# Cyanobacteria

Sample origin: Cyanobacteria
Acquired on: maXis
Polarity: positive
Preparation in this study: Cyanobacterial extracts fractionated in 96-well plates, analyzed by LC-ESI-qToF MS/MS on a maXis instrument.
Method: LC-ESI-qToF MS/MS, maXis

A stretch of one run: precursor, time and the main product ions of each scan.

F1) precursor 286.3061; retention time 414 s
strong (>30%): 286.310
medium (5-30%): 284.333
weak (<5%): 233.214 135.982 258.890 283.070 284.297 123.118 210.964 271.229 244.064 220.937 195.119 206.990

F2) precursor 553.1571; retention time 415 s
strong (>30%): 553.164
medium (5-30%): 551.356 441.214 474.192 244.167 359.145 192.009
weak (<5%): 179.003 234.058 304.181 227.106 391.257 458.178 518.983

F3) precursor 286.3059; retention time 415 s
strong (>30%): 286.310 284.332
medium (5-30%): 284.292 268.959 245.079 257.106 144.104 145.107
weak (<5%): 121.104 236.169 265.254 175.966 159.113 220.945

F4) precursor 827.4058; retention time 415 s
strong (>30%): 507.172 505.164 409.190 288.103 823.353 824.359 227.112 344.243 441.220 127.076 733.525 366.238 421.263 451.201

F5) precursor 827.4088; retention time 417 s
strong (>30%): 507.180 409.190 441.219 825.377 799.419 439.201 264.928 411.202 800.415 711.416 413.222 823.374 412.210 798.524

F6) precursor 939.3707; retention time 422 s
strong (>30%): 489.187 473.191 491.199
medium (5-30%): 490.188 455.179 439.197 471.178 475.207 937.510 426.196 492.200 472.822 428.206 460.188

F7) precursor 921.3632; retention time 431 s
strong (>30%): 505.062 441.113 425.101 893.206 895.200 109.081 338.153 714.744 789.815 666.188 451.114 917.212 180.101 918.235

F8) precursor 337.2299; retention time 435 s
strong (>30%): 263.108
medium (5-30%): 222.116 264.115 319.160 320.166 121.038 110.012 194.086 251.112 223.118 193.079 221.106
weak (<5%): 335.060 277.123

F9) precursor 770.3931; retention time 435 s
strong (>30%): 278.048 310.016 280.059 247.090 631.173 246.083 138.009 632.179 279.050 163.077 219.064 232.066 226.907
medium (5-30%): 417.124

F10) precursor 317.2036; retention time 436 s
strong (>30%): 317.208
medium (5-30%): 315.226 315.104 155.105
weak (<5%): 165.021 208.127 183.148 192.984 109.097 279.233 173.117 229.859 193.017 210.017

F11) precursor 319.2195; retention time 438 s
strong (>30%): 317.210
medium (5-30%): 162.972 224.141 301.221 237.131 223.028 280.208
weak (<5%): 224.118 145.064 317.161 120.870 303.266 309.117 100.050

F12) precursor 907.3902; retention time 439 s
strong (>30%): 489.184 907.384 490.190
medium (5-30%): 905.379 457.199 471.173 472.173 491.174 426.194 421.173 459.211 127.058 428.217 453.161

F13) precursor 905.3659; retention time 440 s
strong (>30%): 489.185 471.176 905.379 453.162 457.192
medium (5-30%): 458.197 490.185 439.195 454.167 491.181 472.180 288.927 472.237 395.212

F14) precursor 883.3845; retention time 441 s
strong (>30%): 248.146 417.202 883.396 278.104
medium (5-30%): 295.131 418.204 433.196 419.209 449.194 165.126 280.097 292.078 250.145 281.132

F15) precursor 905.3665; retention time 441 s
strong (>30%): 489.183 905.379 490.188
medium (5-30%): 457.195 471.176 453.167 426.190 473.166 439.191 472.171 491.197 454.162 455.155 458.197

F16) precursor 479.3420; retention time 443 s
strong (>30%): 479.348 407.216
medium (5-30%): 350.143 431.270 477.310 267.014 314.109 368.167 221.141 369.168 300.168 199.106 403.013 438.703

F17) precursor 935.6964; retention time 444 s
strong (>30%): 479.349 480.351
medium (5-30%): 935.709 178.124 828.829 197.078 350.166 133.101 149.095 451.217 933.407 411.181 283.111 538.793

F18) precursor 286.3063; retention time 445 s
strong (>30%): 284.298 284.330 95.047 143.108 149.132 187.170 172.104 186.145 220.939 266.263 196.883 199.168 167.029 227.881

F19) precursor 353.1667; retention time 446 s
strong (>30%): 353.172
medium (5-30%): 271.093 189.018 270.070 331.306 272.943 151.105 245.151 337.175 248.017 190.037 199.067 237.060 351.176

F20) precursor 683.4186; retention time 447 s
strong (>30%): 353.173
medium (5-30%): 271.092 417.207 354.174 293.083 676.304 622.337 112.023 308.089 189.013 272.102 150.062 443.251 477.255

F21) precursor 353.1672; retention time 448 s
strong (>30%): 271.094 273.181 189.014
medium (5-30%): 267.162 332.220 314.205 285.175 297.185 109.001 351.310 221.977 313.232 326.117 303.185

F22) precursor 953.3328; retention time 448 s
strong (>30%): 505.163 471.177 439.203
medium (5-30%): 472.177 426.201 453.168 506.165 440.208 507.163 537.135 473.185 504.153 425.187 495.373

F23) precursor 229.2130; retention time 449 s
strong (>30%): 229.217
medium (5-30%): 103.075 191.179 135.115 167.143 173.154 145.124 209.187 117.092 131.103 121.102
weak (<5%): 187.167 109.102 123.119

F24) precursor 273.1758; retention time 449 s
strong (>30%): 229.217 230.219 212.206 191.176
medium (5-30%): 248.230 160.136 167.184 194.198 253.209 271.078 271.207 131.083 255.176 192.180

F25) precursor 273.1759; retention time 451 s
strong (>30%): 273.180
medium (5-30%): 230.221 229.217 219.064 248.228 212.211 231.221 271.123 213.210 119.084 271.077 95.088 247.237 124.110

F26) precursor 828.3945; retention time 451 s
strong (>30%): 441.226 442.217 410.182 507.179 465.296 509.181 508.175 143.883 713.390 288.116 119.846 510.171 300.224 802.394

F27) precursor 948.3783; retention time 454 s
strong (>30%): 505.162 409.283 166.125 944.385 294.936 429.201 778.767 493.258 532.179 617.268 654.266 168.068 343.188 379.121

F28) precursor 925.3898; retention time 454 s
strong (>30%): 922.011
medium (5-30%): 923.004 161.100 163.114 439.204 922.115 730.430 164.110 413.129 685.470 392.211 921.516 349.671 264.085

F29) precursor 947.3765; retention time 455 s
strong (>30%): 532.186 943.413 226.953 504.154 505.167 531.174 920.389 158.970 327.953 926.459 832.380 899.416 310.096 288.101

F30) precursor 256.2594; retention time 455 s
strong (>30%): 102.095 128.955 237.088 253.165 172.096 179.104 193.903 218.194 186.183 143.859 148.057 226.121 171.116

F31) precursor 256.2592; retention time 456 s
strong (>30%): 256.263
weak (<5%): 187.810 239.155 168.006 254.243 169.088 102.091 189.089 173.126 236.977 195.918 206.261

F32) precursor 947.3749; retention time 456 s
strong (>30%): 492.206 476.191 257.934 216.141 943.411 531.168 158.968 942.380 135.004 312.060 707.319 455.210 670.859 166.125

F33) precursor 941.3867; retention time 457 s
strong (>30%): 491.199 941.399
medium (5-30%): 455.183 473.187 492.199 493.204 836.732 491.275 623.957 522.609 456.187 301.176 393.173 327.232

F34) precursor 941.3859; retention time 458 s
strong (>30%): 491.200 941.396 473.194
medium (5-30%): 492.204 474.193 493.203 441.218 455.177 428.204 456.183 457.175 494.200 523.170 475.191

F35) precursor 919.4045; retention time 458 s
strong (>30%): 467.203 468.205 165.126 210.096 335.185 281.134 419.236
medium (5-30%): 900.392 254.102 762.213 239.998 449.233 789.996 867.405

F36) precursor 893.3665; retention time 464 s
strong (>30%): 893.372
medium (5-30%): 475.144 464.248 350.098 448.179 890.797 426.200 870.462 158.969 865.390 490.247 357.232 432.232 889.918

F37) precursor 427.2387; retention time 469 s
strong (>30%): 226.949 315.123 288.920 335.809 129.072 361.155 369.180 156.991 293.205 179.108 236.928 425.174 189.020 136.916

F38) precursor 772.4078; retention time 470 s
strong (>30%): 772.414 278.103 226.950
medium (5-30%): 246.131 319.227 158.967 492.225 300.206 128.982 198.153 483.935 692.747 211.085 248.138

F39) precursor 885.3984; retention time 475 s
strong (>30%): 885.410 419.219 278.102 417.202 248.145
medium (5-30%): 295.129 467.196 281.128 509.053 465.178 279.105 435.214 226.952 263.159

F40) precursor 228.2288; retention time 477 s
strong (>30%): 228.232
medium (5-30%): 128.952 185.090 93.069 210.226 163.938
weak (<5%): 114.056 158.960 131.108 145.931 146.938 101.008 186.960 113.121

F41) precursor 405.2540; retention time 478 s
strong (>30%): 263.830 281.178 376.792 403.251 134.993 295.863 341.936 389.358 113.095 402.263 355.272 373.734 345.189 402.458

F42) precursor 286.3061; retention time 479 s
strong (>30%): 286.310 243.230
medium (5-30%): 244.232 183.178 268.235 261.243 269.296 173.131 189.165 226.950 149.025 209.190 284.330 117.096

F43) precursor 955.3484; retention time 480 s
strong (>30%): 955.361
medium (5-30%): 507.174 506.163 473.194 441.218 471.179 439.200 274.083 509.171 474.202 414.245 504.146 346.080 476.194

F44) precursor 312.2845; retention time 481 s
strong (>30%): 312.287 253.252
medium (5-30%): 254.250 145.050 278.129 153.161 229.066 310.146 310.206 136.974 149.063

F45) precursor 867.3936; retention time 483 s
strong (>30%): 867.403 278.104 246.132 163.112
medium (5-30%): 589.202 263.156 247.137 279.102 417.204 728.308 232.117 310.082 450.177 311.080

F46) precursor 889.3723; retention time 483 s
strong (>30%): 889.384
medium (5-30%): 861.388 505.162 862.388
weak (<5%): 225.950 473.182 863.373 507.159 440.207 885.423 439.196 474.172 864.397 887.568

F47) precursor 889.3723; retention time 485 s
strong (>30%): 889.385
medium (5-30%): 861.385 505.160
weak (<5%): 473.174 439.205 862.396 504.146 506.159 472.172 863.374 507.158 226.947 336.926 78.027

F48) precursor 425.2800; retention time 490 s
strong (>30%): 417.201 278.102 295.131
medium (5-30%): 418.201 419.209 138.037 194.098 279.104 423.228 372.226 399.191 220.116 148.117 261.147

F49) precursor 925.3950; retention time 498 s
strong (>30%): 922.011 923.360
medium (5-30%): 507.173 922.365 921.357 226.951 789.992 473.167 921.432 922.997 176.114 790.982 921.570 222.054

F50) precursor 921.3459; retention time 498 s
strong (>30%): 921.352
medium (5-30%): 506.172 507.184 303.136 919.464 504.149 505.157 441.219 471.173 566.974 319.138 549.887 162.087 537.141

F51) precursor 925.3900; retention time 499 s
strong (>30%): 922.012 923.011 441.210 922.350 507.178 923.355 921.358 677.976
medium (5-30%): 226.955 508.190 471.176 288.098 425.188 897.404

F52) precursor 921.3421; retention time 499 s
strong (>30%): 921.353 507.176 508.183 427.194
medium (5-30%): 419.219 506.171 440.201 441.214 898.419 256.166 352.157 505.159 471.173 783.750

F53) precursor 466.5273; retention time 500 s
strong (>30%): 466.533
medium (5-30%): 151.035 464.279 226.950 220.103 463.292 167.068 109.030 216.928 347.938 413.310 451.341 175.059 191.037

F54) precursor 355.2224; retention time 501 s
strong (>30%): 185.044 123.121 49.076 276.982 353.297 314.296 279.163 287.076 293.038 288.907 271.924 295.274 325.204 353.245

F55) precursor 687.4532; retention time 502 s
strong (>30%): 355.226 356.231
medium (5-30%): 684.431 357.222 619.401 593.775 226.947 486.254 214.121 174.933 217.128 431.199 669.359 685.433

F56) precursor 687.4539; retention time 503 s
strong (>30%): 355.227
medium (5-30%): 356.227 357.230 683.422 684.428 685.451 159.000 381.986 486.768 354.222 474.177 298.911 321.225 181.136

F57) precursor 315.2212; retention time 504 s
strong (>30%): 313.208 254.995 207.220 255.914
medium (5-30%): 203.089 280.691 296.181 298.271 129.049 219.864 247.105 232.923 239.173 297.251

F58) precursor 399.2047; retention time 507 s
strong (>30%): 399.210
medium (5-30%): 283.262 299.165 350.866 239.148 305.853 150.948 310.150 397.311 241.060 359.221 149.132 141.013 150.096

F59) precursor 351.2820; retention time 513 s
strong (>30%): 351.287 349.184
medium (5-30%): 226.953 311.292 333.277 334.284 199.179 181.158 136.123 157.113 273.114 185.155
weak (<5%): 262.151 166.092

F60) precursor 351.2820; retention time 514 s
strong (>30%): 349.186
medium (5-30%): 333.279 349.273 191.156 293.131 331.299 312.296 293.289 231.261 349.233 160.134 329.183 111.079 199.163

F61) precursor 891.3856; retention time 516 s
strong (>30%): 863.415 864.411 226.950 507.185 831.283 231.201 441.238 808.171 825.011 366.124 407.240
medium (5-30%): 227.941 415.856 548.297

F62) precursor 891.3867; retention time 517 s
strong (>30%): 891.399
medium (5-30%): 441.219 437.184 477.194 865.412 505.157 864.403 506.163 863.396 160.116 439.201
weak (<5%): 375.228 255.720 355.170

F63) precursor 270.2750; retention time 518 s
strong (>30%): 133.991 227.157 133.066 254.862 120.081 186.039 268.186 187.001 155.106 209.155 226.213

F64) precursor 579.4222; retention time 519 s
strong (>30%): 301.212
medium (5-30%): 302.215 576.392 283.834 342.299 229.051 265.133 181.104 165.123 245.191 440.305 577.787 141.091 211.053

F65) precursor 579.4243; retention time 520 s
strong (>30%): 301.212
medium (5-30%): 302.216 577.347
weak (<5%): 301.359 549.341 449.386 303.215 313.207 319.153 432.903 561.367 311.199 320.872 215.042

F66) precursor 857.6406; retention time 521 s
strong (>30%): 301.212 302.215
medium (5-30%): 579.428 389.237 409.210 840.674 601.423 241.051 287.323 476.090 607.501 341.170 550.330 265.154

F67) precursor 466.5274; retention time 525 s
strong (>30%): 466.534
medium (5-30%): 335.282 457.718 268.864 419.242 463.289 430.288 361.265 262.789 320.665 341.188 152.947 358.234 337.302

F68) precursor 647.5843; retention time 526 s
strong (>30%): 335.293
medium (5-30%): 336.295
weak (<5%): 488.432 337.299 490.432 333.243 488.933 108.978 283.134

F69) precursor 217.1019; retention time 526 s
strong (>30%): 176.130 185.135 184.130 203.148 194.130 182.026 181.061 167.127 192.832

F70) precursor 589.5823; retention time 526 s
strong (>30%): 533.253
medium (5-30%): 589.579 247.211 505.219 564.232 460.223 461.233 516.542 335.288 461.302 107.077 109.101 525.227 111.116

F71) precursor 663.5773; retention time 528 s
strong (>30%): 335.293 351.288 336.295
medium (5-30%): 352.291 333.277 661.422 337.301 213.048 349.228 331.273 634.416 407.296 630.886 190.084

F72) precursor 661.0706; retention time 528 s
strong (>30%): 335.292 351.287
medium (5-30%): 658.371 336.297 333.279 340.285 193.139 333.196 282.161 347.345 627.337 206.141 337.233 496.431

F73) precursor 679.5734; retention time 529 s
strong (>30%): 351.288
medium (5-30%): 352.291 353.294 303.261 330.791
weak (<5%): 133.085 137.040 293.141 308.249 339.774 357.285 379.144 232.085 305.262

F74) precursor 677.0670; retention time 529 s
strong (>30%): 351.287
medium (5-30%): 352.287 430.913 303.260 322.200 330.759 289.117 302.265 252.962 540.904 329.092 263.277 111.118 512.452

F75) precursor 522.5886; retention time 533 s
strong (>30%): 453.322 503.302 312.098 193.183 311.167 520.227 477.263 519.283 152.070 479.341 389.915 457.169 520.367 271.324

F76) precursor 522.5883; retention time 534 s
strong (>30%): 520.584 184.889 456.344 185.895 520.549 241.178 133.108 519.292 520.417 167.106 493.934 319.042 413.124 265.954

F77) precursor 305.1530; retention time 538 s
strong (>30%): 305.157
medium (5-30%): 303.099 265.150 277.078 129.989 161.863 303.189 173.097 107.967

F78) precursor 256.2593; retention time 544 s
strong (>30%): 238.253 120.046 219.247 254.188 177.166 235.878 238.142 168.003 112.111 185.043 243.958 111.116 213.088 239.148

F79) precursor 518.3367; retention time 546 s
strong (>30%): 518.344 270.314 243.936 385.248 149.039 453.885 479.915 515.339 274.065 485.788 226.986 451.207 223.146 279.206

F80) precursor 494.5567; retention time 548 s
strong (>30%): 158.964 288.919 195.096 205.187 270.976 353.185 413.314 474.406 190.908 243.287 408.803 449.330 463.281 437.245

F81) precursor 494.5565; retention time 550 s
strong (>30%): 226.951 203.077 203.131 359.889 492.801 298.343 242.276 158.962 492.221 288.925 361.170 492.165
medium (5-30%): 223.869 325.247

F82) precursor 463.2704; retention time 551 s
strong (>30%): 214.254 460.763 246.133 369.199 424.664 385.228 385.358 407.191 441.120 372.108 447.206 386.235 186.085 372.323

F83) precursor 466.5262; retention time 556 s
strong (>30%): 463.293 464.747 445.404 327.931 445.261 189.018 464.315 373.211 463.775 213.190 242.286 273.927 204.089 448.256

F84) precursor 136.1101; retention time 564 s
strong (>30%): 136.112
medium (5-30%): 121.090 106.064 103.074 107.069 122.087 120.081 100.958 118.999 134.115 115.963 108.078
weak (<5%): 120.990

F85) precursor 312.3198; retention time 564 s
strong (>30%): 107.965 133.101 155.089 176.934 147.049 310.328 310.265 292.160 88.076 128.893 270.282

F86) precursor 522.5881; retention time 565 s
strong (>30%): 270.318 520.326 486.359 283.181 403.784 453.328 406.781 508.598 226.950 456.906 520.367 114.064 435.283 127.162

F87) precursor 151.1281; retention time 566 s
strong (>30%): 135.105 151.131 134.093 136.105
medium (5-30%): 103.056 115.098 149.027 120.078 107.077 149.117

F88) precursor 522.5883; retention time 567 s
strong (>30%): 522.595
weak (<5%): 270.315 519.368 388.849 320.859 441.299 476.050 208.919 520.578 475.308 188.902 520.267 520.049 191.070

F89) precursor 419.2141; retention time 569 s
strong (>30%): 419.219
medium (5-30%): 278.103 129.987 180.083 383.327 248.147 138.038 206.110 218.097 234.131 246.128 348.652 143.086 279.139

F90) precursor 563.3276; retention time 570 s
strong (>30%): 563.335
medium (5-30%): 133.084 561.401 271.117 529.321 533.346 424.895 217.192 393.156 401.372 551.147 279.146 560.290 560.374

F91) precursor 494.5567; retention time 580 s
strong (>30%): 226.952 270.315
medium (5-30%): 339.180 283.130 430.211 491.401 290.200 446.125 119.086 453.300 233.184 294.939 314.850 329.229
